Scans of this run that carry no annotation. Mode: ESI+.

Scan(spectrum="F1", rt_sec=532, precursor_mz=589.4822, Mz=np.array([135.115, 139.109, 261.214, 571.478]), height=np.array([88, 100, 70, 61]))

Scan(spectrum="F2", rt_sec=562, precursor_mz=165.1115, Mz=np.array([80.947, 109.075, 124.084, 144.136, 148.085, 165.113]), height=np.array([5, 6, 5, 5, 27, 100]))

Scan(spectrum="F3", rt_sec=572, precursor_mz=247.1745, Mz=np.array([124.087, 125.088, 126.090, 165.112, 189.114]), height=np.array([100, 3, 2, 8, 16]))

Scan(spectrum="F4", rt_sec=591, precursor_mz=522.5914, Mz=np.array([522.518, 522.592]), height=np.array([11, 100]))

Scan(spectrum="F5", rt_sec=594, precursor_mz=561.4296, Mz=np.array([173.093, 275.219, 320.200, 534.825, 561.429]), height=np.array([10, 14, 4, 16, 100]))

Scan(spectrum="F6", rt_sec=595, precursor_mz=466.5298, Mz=np.array([227.039, 227.132, 231.791, 403.255, 466.525]), height=np.array([13, 9, 4, 22, 100]))

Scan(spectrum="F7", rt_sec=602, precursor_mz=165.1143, Mz=np.array([123.085, 124.087, 148.081, 148.117, 165.110]), height=np.array([8, 17, 11, 8, 100]))

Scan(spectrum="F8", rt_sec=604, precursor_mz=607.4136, Mz=np.array([597.323, 607.412]), height=np.array([12, 100]))

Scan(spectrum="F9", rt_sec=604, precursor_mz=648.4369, Mz=np.array([410.841, 600.116, 607.407, 607.422, 608.399, 608.433, 608.590, 608.727, 625.443, 642.159]), height=np.array([15, 3, 100, 95, 15, 11, 3, 9, 14, 3]))

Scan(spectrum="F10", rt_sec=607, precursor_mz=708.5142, Mz=np.array([251.043, 327.082, 383.142, 439.202, 495.265, 496.283, 551.329, 607.383, 608.394, 663.185, 663.452, 663.574, 664.452, 664.516, 664.795, 708.508]), height=np.array([5, 14, 15, 28, 49, 6, 36, 26, 2, 2, 100, 2, 14, 2, 2, 68]))

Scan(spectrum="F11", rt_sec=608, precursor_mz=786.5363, Mz=np.array([124.086, 383.150, 440.186, 495.264, 496.268, 552.324, 608.384, 663.459]), height=np.array([100, 18, 21, 8, 3, 8, 12, 21]))

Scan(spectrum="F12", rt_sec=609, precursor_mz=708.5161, Mz=np.array([251.052, 327.078, 383.137, 384.136, 439.205, 440.210, 495.273, 496.272, 551.327, 552.330, 607.393, 608.390, 663.456, 664.472, 664.530, 708.512]), height=np.array([4, 17, 26, 5, 34, 4, 50, 6, 45, 3, 36, 5, 100, 13, 5, 58]))

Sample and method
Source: Rosmarinus officinalis
Mass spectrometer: Maxis II qTOF
Sample: setting: plant zone 2; method: Maxis II qTOF; material: leaf
Project: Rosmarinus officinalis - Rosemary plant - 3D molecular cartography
